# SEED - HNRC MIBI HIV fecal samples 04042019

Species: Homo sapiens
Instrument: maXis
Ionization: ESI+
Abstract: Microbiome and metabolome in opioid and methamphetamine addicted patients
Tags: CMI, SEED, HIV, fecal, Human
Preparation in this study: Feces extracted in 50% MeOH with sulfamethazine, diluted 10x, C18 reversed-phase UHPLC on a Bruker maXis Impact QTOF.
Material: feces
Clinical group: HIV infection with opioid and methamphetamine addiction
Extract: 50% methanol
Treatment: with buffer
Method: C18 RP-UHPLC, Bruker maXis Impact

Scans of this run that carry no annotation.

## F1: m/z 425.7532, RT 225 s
87.047	9
89.061	88
102.072	7
110.073	13
120.083	10
124.082	21
133.087	100
134.091	11
144.078	19
166.091	16
177.114	31
207.057	8
221.138	18
301.143	9

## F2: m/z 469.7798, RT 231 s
89.061	59
102.068	10
110.073	14
129.102	7
133.087	100
134.090	6
144.078	11
156.079	32
166.091	8
168.107	6
177.113	39
344.175	19
345.173	7
435.218	7

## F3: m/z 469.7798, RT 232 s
89.062	54
102.069	13
110.072	43
124.081	8
129.103	9
133.088	100
144.078	18
156.079	54
166.093	7
177.114	49
221.140	17
343.165	9
344.172	39
468.248	14

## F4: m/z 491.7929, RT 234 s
89.061	65
90.064	9
102.070	10
124.083	9
129.105	8
133.087	100
134.092	17
144.079	23
155.100	9
166.090	18
177.114	51
221.142	11
391.195	10
479.249	8

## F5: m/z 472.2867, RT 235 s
89.062	21
102.070	19
129.102	9
133.088	32
156.076	8
157.082	12
166.087	27
177.112	9
180.106	7
285.160	7
344.171	8
345.181	100
346.185	19
470.265	38

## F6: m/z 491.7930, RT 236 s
89.061	94
102.069	24
110.069	9
120.083	10
133.087	100
134.089	9
177.113	53
219.124	11
221.137	21
353.206	13
366.148	9
399.213	10
413.233	14
431.247	9

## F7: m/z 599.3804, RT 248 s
89.063	21
124.082	18
129.105	16
133.087	100
144.078	35
166.090	20
177.113	47
221.139	31
345.180	28
346.177	30
347.183	22
471.266	23
596.346	46
597.349	14

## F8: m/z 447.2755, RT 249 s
107.086	6
109.100	4
128.071	10
149.100	4
159.119	5
161.135	10
171.116	5
185.134	4
187.150	6
273.222	4
387.252	5
428.316	4
430.332	100
431.334	36

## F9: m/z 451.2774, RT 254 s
73.030	5
80.950	7
89.062	8
128.071	24
161.133	5
166.091	6
430.333	100
431.337	55
432.335	14
449.293	14

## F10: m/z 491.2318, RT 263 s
120.080	7
138.037	8
155.030	15
155.119	100
156.120	12
183.114	24
184.118	7
187.090	7
250.161	10
267.166	4
284.148	6
310.191	6
369.147	6
489.281	51

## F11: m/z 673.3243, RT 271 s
167.083	20
169.099	12
176.071	12
195.078	22
233.134	10
250.160	100
251.164	16
408.193	8
426.210	14
637.304	21
638.304	9
639.314	9
655.314	10
657.328	9

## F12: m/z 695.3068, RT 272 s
120.085	6
129.103	8
213.091	5
226.119	11
250.161	9
311.177	4
453.178	4
501.236	18
503.242	6
639.318	5
649.311	5
679.305	4
680.306	5
695.305	100

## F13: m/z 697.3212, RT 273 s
153.103	2
219.073	2
226.120	5
410.217	2
453.209	4
501.232	7
502.234	2
527.262	3
625.337	2
649.305	3
650.304	3
679.304	3
695.306	27
697.321	100

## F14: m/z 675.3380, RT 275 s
167.084	9
169.098	45
176.072	17
195.077	13
197.094	16
250.160	100
251.164	29
266.157	12
408.198	13
425.227	10
426.206	16
637.302	12
639.312	17
657.328	15

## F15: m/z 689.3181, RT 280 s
120.082	14
169.099	49
197.093	14
250.161	100
251.167	28
338.142	14
440.188	14
441.189	8
446.239	7
458.200	17
475.222	19
493.235	7
671.302	19
672.311	8

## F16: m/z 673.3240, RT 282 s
120.081	12
167.083	15
169.098	48
170.101	13
179.082	13
194.084	10
197.093	21
233.135	10
250.162	100
251.163	22
426.205	35
443.233	16
637.305	18
639.316	21

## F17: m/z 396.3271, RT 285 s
121.103	2
131.092	2
396.327	100

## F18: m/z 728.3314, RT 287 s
155.030	35
187.090	35
213.072	25
266.135	18
284.145	100
285.148	21
286.139	10
294.130	8
300.137	7
311.180	9
312.138	38
410.209	9
417.201	51
418.205	13

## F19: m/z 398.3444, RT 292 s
398.344	100

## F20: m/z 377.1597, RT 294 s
91.056	5
98.008	100
99.012	5
117.072	6
154.035	16
155.030	55
157.023	6
172.045	31
203.086	25
229.066	28
250.160	27
268.170	9
300.141	11
301.138	5

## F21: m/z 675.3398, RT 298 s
91.056	5
120.082	6
167.084	23
195.078	24
233.131	7
250.160	100
251.163	17
410.213	14
411.217	5
427.239	10
621.306	24
622.311	12
639.315	7
640.320	7

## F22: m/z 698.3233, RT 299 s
155.028	22
187.091	44
213.072	24
266.130	16
284.142	100
285.147	11
312.139	34
387.191	37
388.198	15
594.295	14
610.288	42
611.304	12
679.304	16
698.324	55

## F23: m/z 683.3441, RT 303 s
250.155	3
326.143	4
327.154	3
354.181	3
384.191	3
455.218	3
578.298	2
640.336	3
653.332	2
665.321	2
683.342	100

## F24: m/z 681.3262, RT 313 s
219.075	2
226.121	7
324.133	4
338.149	2
339.156	2
371.146	2
382.176	3
453.213	4
485.242	8
486.241	3
651.313	2
663.312	2
679.310	25
681.326	100

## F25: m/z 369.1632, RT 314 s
91.056	8
98.007	38
100.001	5
105.071	8
126.040	6
156.049	100
157.050	13
158.045	7
169.101	5
187.091	22
213.069	31
250.160	26
268.168	6
284.143	12

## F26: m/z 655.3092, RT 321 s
117.072	8
120.082	21
151.088	40
167.084	7
179.083	100
180.087	11
195.077	16
233.134	7
250.159	47
251.164	8
266.154	17
267.157	8
445.241	8
639.313	8

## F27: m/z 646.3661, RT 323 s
120.082	27
155.119	100
156.121	11
183.114	55
184.114	7
250.160	9
326.175	10
400.227	3
445.246	27
446.250	6
447.251	2
463.260	10
464.263	4
644.010	5

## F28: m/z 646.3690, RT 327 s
120.082	21
155.119	100
156.123	10
178.087	8
183.114	45
184.118	5
250.160	10
308.165	8
326.177	3
427.240	8
428.230	3
445.249	31
446.252	11
463.259	9

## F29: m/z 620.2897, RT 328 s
167.119	16
195.114	6
289.945	8
331.958	8
351.958	8
393.972	22
413.979	12
415.974	11
455.987	15
475.995	25
477.991	38
540.007	100
541.012	15
558.016	33

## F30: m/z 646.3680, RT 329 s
120.082	24
155.119	100
156.122	11
178.089	4
183.114	54
184.117	5
250.162	9
326.177	7
427.242	3
428.219	4
445.249	23
446.250	9
463.259	10
464.260	4

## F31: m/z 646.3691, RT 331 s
120.082	30
121.085	4
155.119	100
156.122	12
178.086	5
179.087	4
183.114	40
250.159	10
326.174	8
428.227	4
445.250	31
446.250	10
463.255	11
644.012	6

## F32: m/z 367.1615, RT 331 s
98.007	44
107.050	7
138.039	5
140.054	100
141.057	7
155.068	7
171.097	19
197.075	39
266.155	16
268.153	8
284.168	6
285.158	4
363.151	6

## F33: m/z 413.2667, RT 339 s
411.251	28
413.266	100

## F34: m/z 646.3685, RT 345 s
120.082	81
153.104	77
171.114	16
181.099	27
250.160	28
310.181	35
311.183	10
384.233	10
412.229	26
429.254	100
430.258	31
447.265	42
448.269	12
609.345	11

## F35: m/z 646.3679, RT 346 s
120.082	93
153.104	74
171.115	15
180.103	12
181.099	26
250.161	32
310.181	40
384.234	11
412.228	23
429.254	100
430.257	39
447.265	49
448.268	12
609.343	13

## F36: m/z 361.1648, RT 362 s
70.997	2
91.056	3
98.008	44
117.071	5
120.083	4
140.054	100
141.057	8
142.051	5
171.096	16
197.076	35
198.078	4
250.160	20
251.164	4
268.150	8

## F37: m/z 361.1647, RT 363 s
70.997	3
91.056	3
98.007	46
117.071	6
120.082	5
140.054	100
141.058	9
142.050	4
171.096	15
197.075	34
198.079	4
250.160	19
251.164	4
268.150	8

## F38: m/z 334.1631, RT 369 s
91.056	48
117.071	12
146.097	13
155.120	100
188.039	9
193.065	14
195.081	10
211.078	31
229.087	20
238.084	16
250.160	9
253.130	17
256.099	27
274.106	18

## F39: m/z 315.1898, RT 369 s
91.059	2
105.073	11
112.115	2
113.072	2
117.070	6
120.082	16
131.086	3
135.085	2
155.119	100
156.125	6
183.114	6
250.158	8

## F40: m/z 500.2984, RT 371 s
89.061	9
133.089	7
147.083	3
177.113	5
305.160	3
349.183	4
393.211	3
437.237	4
451.229	4
481.264	6
495.258	5
497.285	4
497.788	3
500.297	100

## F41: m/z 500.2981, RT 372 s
89.061	8
133.087	9
147.081	2
177.115	3
305.162	3
349.185	4
393.212	5
437.239	8
451.231	3
481.262	6
495.255	5
497.284	3
497.790	2
500.296	100

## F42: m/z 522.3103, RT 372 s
89.062	5
133.087	10
144.078	3
147.083	3
166.093	3
177.113	3
184.075	5
349.188	4
393.210	5
437.237	5
481.264	4
495.257	4
519.307	4
522.308	100

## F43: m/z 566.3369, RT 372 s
89.061	7
133.087	9
144.078	4
147.082	3
166.089	2
177.114	4
221.141	2
393.210	3
481.263	5
495.258	3
525.289	5
563.331	2
563.832	2
566.336	100

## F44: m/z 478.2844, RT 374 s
91.057	6
129.069	5
133.089	12
147.087	8
163.074	6
191.109	7
316.189	5
437.237	10
451.232	9
478.281	100

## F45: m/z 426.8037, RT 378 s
90.056	25
223.138	10
241.148	16
259.156	18
266.180	44
284.191	81
302.202	55
303.206	16
310.170	70
311.177	10
320.211	9
328.179	100
329.182	17
346.192	18

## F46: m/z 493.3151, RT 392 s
86.099	4
104.109	25
125.002	13
165.094	6
184.075	100
185.077	3
313.275	4
314.282	3
493.315	59

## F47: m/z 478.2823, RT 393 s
89.062	3
121.066	5
133.087	3
147.082	6
165.094	5
233.193	3
253.043	3
277.212	3
287.149	3
339.294	6
451.233	4
475.280	4
475.771	4
478.282	100

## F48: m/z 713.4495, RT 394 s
713.445	100

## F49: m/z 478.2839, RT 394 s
89.061	8
121.066	9
133.087	6
147.082	3
165.093	3
177.113	3
233.191	6
277.216	3
407.206	5
451.232	5
475.275	10
475.775	9
476.276	3
478.282	100

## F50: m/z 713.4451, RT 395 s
713.445	100

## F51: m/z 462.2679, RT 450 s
181.033	2
208.043	45
209.027	5
209.049	12
210.043	2
416.262	2
444.258	77
445.260	21
446.259	5
462.267	100

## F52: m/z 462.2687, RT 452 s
95.090	2
208.044	52
209.050	9
248.074	2
416.258	2
444.256	77
445.261	20
446.259	10
462.267	100

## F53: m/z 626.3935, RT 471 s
331.960	3
393.973	3
394.974	3
415.975	2
456.988	3
477.992	5
478.996	4
540.002	2
541.010	10
542.015	4
559.021	5
623.034	100
624.035	27
626.393	6

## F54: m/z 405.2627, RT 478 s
319.189	5
320.203	6
337.206	14
403.279	5
405.262	100

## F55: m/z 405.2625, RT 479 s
293.137	5
319.196	15
337.207	7
403.238	4
405.261	100

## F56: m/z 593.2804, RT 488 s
128.954	5
460.231	5
505.232	5
533.254	15
534.255	9
536.279	8
591.704	5
593.278	100

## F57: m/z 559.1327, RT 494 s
73.049	8
207.035	5
216.922	5
223.066	5
224.057	5
225.047	6
225.067	6
287.007	5
301.214	34
356.076	5
357.069	7
358.069	6
557.453	11
559.132	100

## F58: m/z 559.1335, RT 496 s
223.069	7
225.064	10
227.050	6
281.058	7
283.052	7
285.009	9
286.015	8
301.058	12
301.208	15
355.072	6
357.068	21
557.009	9
557.464	7
559.132	100

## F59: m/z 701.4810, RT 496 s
184.075	14
566.559	3
699.439	5
701.483	100

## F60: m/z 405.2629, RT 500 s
293.139	5
321.210	8
339.222	15
357.232	8
405.262	100

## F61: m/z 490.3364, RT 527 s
184.889	2
208.045	15
209.051	3
265.177	2
472.326	100
473.327	31
474.325	14

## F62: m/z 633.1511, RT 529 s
73.048	3
223.065	6
224.065	3
283.048	3
285.009	5
287.012	3
299.063	3
300.062	3
301.060	9
355.073	7
356.073	7
357.069	18
361.024	3
633.149	100

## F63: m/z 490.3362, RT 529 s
208.044	13
472.325	100
473.330	36
474.331	5

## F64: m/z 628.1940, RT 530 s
223.066	51
225.043	22
267.002	19
281.051	16
285.010	34
299.064	41
300.063	14
341.018	13
355.071	100
356.072	34
357.069	16
359.030	16
371.103	17
625.391	26

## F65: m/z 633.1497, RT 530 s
223.066	6
225.046	5
227.040	4
266.999	5
283.048	4
285.008	8
287.010	4
299.063	6
300.066	7
355.068	13
356.075	7
357.069	16
358.068	7
633.150	100

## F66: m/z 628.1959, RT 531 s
207.033	13
223.065	62
225.044	26
266.998	18
281.053	21
285.012	23
299.063	39
355.071	100
356.072	40
357.072	27
359.027	14
371.100	12
625.398	57
626.395	25

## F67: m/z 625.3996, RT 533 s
393.972	3
455.989	3
475.994	3
477.992	5
540.008	13
541.010	3
558.015	4
622.029	100
623.032	26

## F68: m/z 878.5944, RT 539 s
313.270	2
641.421	3
741.333	2
858.631	2
878.597	100

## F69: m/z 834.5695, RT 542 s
144.078	3
361.235	4
362.239	3
574.521	2
766.503	3
834.572	100

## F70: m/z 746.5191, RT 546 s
80.949	2
148.007	4
313.282	2
488.281	5
489.285	2
746.518	100

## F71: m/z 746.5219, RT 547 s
133.086	2
148.006	4
279.233	1
308.295	2
466.303	2
488.284	10
489.285	2
746.517	100

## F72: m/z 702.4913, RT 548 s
641.413	4
678.108	2
702.493	100

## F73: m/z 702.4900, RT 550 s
184.893	3
641.420	6
663.456	4
700.774	2
702.492	100

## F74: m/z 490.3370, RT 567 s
184.892	3
208.045	16
209.052	3
472.320	1
490.337	100

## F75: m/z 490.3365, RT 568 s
80.954	2
203.109	3
208.044	20
209.052	5
472.323	5
487.335	2
490.336	100

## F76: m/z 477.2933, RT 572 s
147.118	11
184.892	10
251.047	5
253.043	100
254.050	13
271.053	9
309.105	46
310.107	10
365.170	27
366.166	6
474.349	8

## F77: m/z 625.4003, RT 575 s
331.954	2
393.971	4
415.974	2
455.986	3
475.994	3
477.990	6
540.007	15
541.010	3
558.018	5
622.029	100
623.033	28
625.394	4

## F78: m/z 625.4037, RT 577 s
393.973	3
455.988	3
475.993	2
477.991	5
540.005	12
541.009	2
558.016	4
622.029	100
623.032	26
625.397	4

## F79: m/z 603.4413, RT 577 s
174.059	9
267.134	35
324.205	98
325.209	18
600.076	6
600.492	5
601.420	17
601.483	9
603.435	100

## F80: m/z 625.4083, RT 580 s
393.971	3
455.987	3
475.996	2
477.990	4
540.007	11
541.010	3
558.017	4
622.029	100
623.033	25

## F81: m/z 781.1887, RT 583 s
299.066	5
301.060	4
355.069	5
356.075	8
357.071	9
358.067	6
371.102	4
373.100	4
430.089	4
431.093	3
446.119	3
625.419	9
626.422	3
781.185	100

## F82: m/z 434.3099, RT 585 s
151.077	5
434.310	100

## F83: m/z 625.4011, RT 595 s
331.955	2
393.971	3
413.978	2
455.988	3
475.993	3
477.990	4
540.007	14
541.010	2
558.020	4
622.029	100
623.033	25
625.393	6

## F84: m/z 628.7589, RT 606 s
206.899	4
223.061	7
299.055	4
300.806	5
355.073	4
625.393	100
626.394	55
628.756	76

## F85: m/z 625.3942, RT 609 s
393.974	3
475.998	3
477.991	5
540.008	12
541.009	2
558.018	3
622.029	100
623.032	25
625.392	7

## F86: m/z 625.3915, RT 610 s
393.971	3
413.977	2
415.973	2
475.997	2
477.992	4
540.008	13
541.015	2
558.019	4
622.030	100
623.032	26
625.393	7

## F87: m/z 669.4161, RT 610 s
184.890	4
216.924	3
226.951	5
669.421	100

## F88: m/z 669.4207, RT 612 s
80.949	5
216.925	4
218.922	4
648.108	4
669.416	100

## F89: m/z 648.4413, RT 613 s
80.950	4
184.888	6
196.867	4
216.927	7
226.952	7
284.297	4
361.244	4
645.490	4
648.443	100

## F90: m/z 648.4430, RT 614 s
90.980	3
206.895	8
216.926	5
218.924	3
226.956	4
447.290	4
648.442	100

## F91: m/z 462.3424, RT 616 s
184.888	5
405.266	3
460.325	6
462.342	100
